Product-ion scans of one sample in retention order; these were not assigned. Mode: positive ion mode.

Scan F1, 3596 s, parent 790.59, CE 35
|Product m/z|I|
|:-:|:-:|
|773.44|100|
|772.05|16|
|746.84|9|
|609.66|7|
|587.51|5|
|581.33|7|
|359.90|12|
|348.86|8|
|333.24|5|
|291.07|5|

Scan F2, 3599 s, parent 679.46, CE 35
|Product m/z|I|
|:-:|:-:|
|622.52|28|
|621.61|100|
|604.57|35|
|603.56|81|
|545.58|78|
|503.49|36|
|487.45|96|
|447.53|43|
|389.30|45|
|331.40|42|

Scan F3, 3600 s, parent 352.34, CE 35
|Product m/z|I|
|:-:|:-:|
|329.17|41|
|328.57|18|
|311.22|100|
|127.02|8|

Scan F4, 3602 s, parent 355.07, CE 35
|Product m/z|I|
|:-:|:-:|
|337.35|4|
|330.91|5|
|313.28|6|
|285.16|11|
|267.03|100|

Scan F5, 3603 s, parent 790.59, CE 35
|Product m/z|I|
|:-:|:-:|
|773.41|100|
|771.86|11|
|745.49|5|
|737.34|5|
|639.56|7|
|572.72|5|
|522.22|9|
|407.11|13|
|349.08|15|
|291.07|6|

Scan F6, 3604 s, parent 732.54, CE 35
|Product m/z|I|
|:-:|:-:|
|715.43|100|
|714.59|26|
|713.60|10|
|704.41|8|
|696.02|9|
|597.20|8|
|590.23|14|
|407.09|26|
|291.14|32|
|233.28|15|

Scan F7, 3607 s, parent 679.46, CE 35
|Product m/z|I|
|:-:|:-:|
|661.56|38|
|622.56|31|
|621.60|100|
|603.53|77|
|563.63|31|
|545.52|81|
|488.55|26|
|487.52|60|
|429.41|30|
|331.31|35|

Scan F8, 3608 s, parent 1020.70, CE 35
|Product m/z|I|
|:-:|:-:|
|1003.22|14|
|1002.51|100|
|968.29|13|
|965.72|24|
|936.58|13|
|927.74|29|
|860.97|25|
|849.94|24|
|772.70|24|
|767.37|13|

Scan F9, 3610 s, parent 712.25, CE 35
|Product m/z|I|
|:-:|:-:|
|543.48|23|
|542.40|100|
|541.76|13|
|540.39|4|
|527.42|7|
|526.34|36|
|446.35|6|
|356.39|5|

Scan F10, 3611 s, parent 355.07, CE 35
|Product m/z|I|
|:-:|:-:|
|313.24|6|
|285.09|12|
|267.04|100|

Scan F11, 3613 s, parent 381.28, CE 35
|Product m/z|I|
|:-:|:-:|
|364.41|25|
|363.40|100|
|362.80|49|
|353.43|12|
|339.30|12|
|335.99|13|
|333.33|9|
|325.06|12|
|283.17|9|
|197.13|10|

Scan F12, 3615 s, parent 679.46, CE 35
|Product m/z|I|
|:-:|:-:|
|661.73|49|
|660.90|42|
|622.54|52|
|621.66|58|
|604.33|40|
|603.43|100|
|545.44|66|
|505.67|37|
|487.47|96|
|273.30|40|

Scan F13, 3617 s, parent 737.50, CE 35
|Product m/z|I|
|:-:|:-:|
|737.71|50|
|719.10|78|
|679.93|58|
|662.47|58|
|661.54|82|
|604.55|61|
|603.61|100|
|545.64|55|
|503.49|88|
|488.36|56|

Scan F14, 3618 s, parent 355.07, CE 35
|Product m/z|I|
|:-:|:-:|
|337.42|7|
|313.35|4|
|285.03|16|
|267.06|100|

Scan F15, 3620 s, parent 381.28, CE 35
|Product m/z|I|
|:-:|:-:|
|363.29|100|
|362.47|39|
|361.38|10|
|353.32|9|
|340.21|7|
|338.37|9|
|324.32|11|
|307.13|8|
|301.14|9|
|295.21|8|

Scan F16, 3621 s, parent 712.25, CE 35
|Product m/z|I|
|:-:|:-:|
|543.39|24|
|542.33|100|
|541.66|12|
|527.43|4|
|526.41|37|
|446.34|7|

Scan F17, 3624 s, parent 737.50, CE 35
|Product m/z|I|
|:-:|:-:|
|720.04|59|
|718.94|63|
|679.46|97|
|661.58|100|
|604.53|45|
|603.62|58|
|545.88|53|
|545.09|43|
|505.26|68|
|487.59|79|

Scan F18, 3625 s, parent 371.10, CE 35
|Product m/z|I|
|:-:|:-:|
|355.06|100|

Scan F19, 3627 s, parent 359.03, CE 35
|Product m/z|I|
|:-:|:-:|
|344.06|7|
|341.10|100|
|340.48|26|
|327.11|15|
|317.30|9|
|288.12|9|
|271.13|11|
|270.03|38|
|269.10|27|
|268.00|18|

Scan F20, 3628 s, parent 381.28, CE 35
|Product m/z|I|
|:-:|:-:|
|372.05|24|
|365.47|23|
|363.15|100|
|362.22|35|
|353.32|19|
|339.52|25|
|335.30|45|
|321.36|28|
|305.58|29|
|304.96|20|

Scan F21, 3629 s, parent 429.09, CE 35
|Product m/z|I|
|:-:|:-:|
|411.32|9|
|410.41|4|
|383.38|8|
|382.28|4|
|358.76|12|
|341.03|100|

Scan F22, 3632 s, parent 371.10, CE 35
|Product m/z|I|
|:-:|:-:|
|355.12|100|
|353.24|4|

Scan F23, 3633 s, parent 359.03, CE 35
|Product m/z|I|
|:-:|:-:|
|341.07|100|
|340.35|15|
|329.61|7|
|326.94|8|
|313.04|9|
|287.84|6|
|271.01|21|
|270.00|28|
|269.12|28|
|229.08|7|

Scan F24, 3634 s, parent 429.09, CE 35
|Product m/z|I|
|:-:|:-:|
|411.24|6|
|383.32|6|
|358.67|9|
|341.03|100|

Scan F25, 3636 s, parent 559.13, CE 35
|Product m/z|I|
|:-:|:-:|
|543.29|26|
|542.10|32|
|541.38|94|
|540.56|100|
|530.39|26|
|517.96|27|
|513.13|58|
|500.06|46|
|499.20|24|
|337.63|25|

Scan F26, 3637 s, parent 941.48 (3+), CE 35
|Product m/z|I|
|:-:|:-:|
|1338.87|100|
|1240.84|42|
|1239.71|69|
|1238.79|54|
|1169.75|35|
|1092.65|50|
|1090.94|62|
|1076.14|38|
|677.66|28|
|669.32|35|

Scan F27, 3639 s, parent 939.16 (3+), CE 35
|Product m/z|I|
|:-:|:-:|
|1451.92|58|
|1352.84|48|
|1281.82|45|
|1237.86|56|
|1236.72|100|
|1168.70|67|
|1091.04|52|
|1069.61|38|
|765.46|42|
|669.54|51|

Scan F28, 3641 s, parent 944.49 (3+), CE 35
|Product m/z|I|
|:-:|:-:|
|1451.90|6|
|1352.74|5|
|1168.79|6|
|1090.96|6|
|1082.78|5|
|923.62|100|
|917.64|7|
|909.22|13|
|669.39|8|
|585.09|7|

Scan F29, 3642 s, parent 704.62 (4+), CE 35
|Product m/z|I|
|:-:|:-:|
|890.72|46|
|874.47|94|
|824.51|95|
|768.11|100|
|733.25|40|
|732.59|100|
|677.05|59|
|641.38|47|
|584.92|44|
|535.45|42|

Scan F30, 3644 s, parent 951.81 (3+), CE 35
|Product m/z|I|
|:-:|:-:|
|940.35|32|
|937.54|68|
|931.20|100|
|930.34|91|
|922.03|24|
|915.82|50|
|909.69|72|
|903.44|43|
|894.16|28|
|669.36|25|

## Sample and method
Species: Homo sapiens
Mass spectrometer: Thermo LTQ XL
Material: sweat
Treatment: exercise on treadmill
Fraction: gel slice I
Method: gel loaded with 2ug_Protein
Sample: chromatography: Reversed phase; Easy-Spray PepMap 50µm x 150µm, 100Å, 2µm
Title: The in-gel proteomic characterization of exercise-induced sweat - (part III)
